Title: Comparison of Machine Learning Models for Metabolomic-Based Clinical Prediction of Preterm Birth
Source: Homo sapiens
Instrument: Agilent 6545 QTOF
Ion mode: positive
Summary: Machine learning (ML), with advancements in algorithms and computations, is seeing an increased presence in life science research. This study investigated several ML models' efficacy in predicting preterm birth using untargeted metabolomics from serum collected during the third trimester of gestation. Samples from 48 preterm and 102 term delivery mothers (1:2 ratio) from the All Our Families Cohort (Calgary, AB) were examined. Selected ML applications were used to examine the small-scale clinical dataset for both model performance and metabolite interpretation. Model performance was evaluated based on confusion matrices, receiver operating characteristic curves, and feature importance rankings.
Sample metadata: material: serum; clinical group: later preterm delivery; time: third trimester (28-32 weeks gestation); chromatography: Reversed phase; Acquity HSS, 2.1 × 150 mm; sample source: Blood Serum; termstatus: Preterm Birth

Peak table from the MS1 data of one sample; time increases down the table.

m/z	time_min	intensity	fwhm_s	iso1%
681.326	4.84	1.4e3	3	30
528.319	4.84	7.1e2	13	-
517.328	4.84	6.9e2	15	-
151.075	4.84	6.7e2	3	-
233.114	4.84	6.6e2	6	-
421.240	4.84	3.8e3	5	16
296.183	4.84	1.4e3	3	-
538.809	4.84	1.4e3	14	-
894.013	4.84	6.7e2	16	101
951.050	4.85	9.6e2	11	36
157.085	4.85	9.4e2	6	-
461.794	4.85	7.7e2	13	-
455.262	4.85	7.0e2	4	-
753.939	4.85	6.3e2	12	104
326.149	4.85	6.0e2	3	-
789.464	4.85	1.2e3	16	-
469.277	4.85	1.1e3	4	-
247.055	4.85	1.1e3	5	-
942.547	4.85	8.8e2	15	-
691.413	4.85	7.8e2	21	-
655.735	4.85	6.4e2	6	-
273.130	4.86	1.3e3	4	-
201.112	4.86	1.0e3	4	-
98.976	4.86	8.0e2	3	-
949.548	4.86	6.8e2	17	82
207.099	4.86	3.1e3	4	11
957.573	4.86	2.9e3	17	50
317.156	4.86	1.3e3	9	-
225.110	4.87	4.1e3	6	-
98.044	4.87	1.1e3	3	-
472.284	4.87	9.8e2	12	64
185.117	4.87	6.1e2	9	-
749.447	4.87	6.0e2	21	-
846.507	4.87	4.2e3	18	45
229.105	4.87	3.1e3	7	-
461.293	4.87	1.3e3	12	-
539.312	4.87	1.3e3	14	-
483.275	4.87	1.1e3	14	59
900.530	4.87	8.9e2	20	60
809.473	4.87	8.8e2	12	63
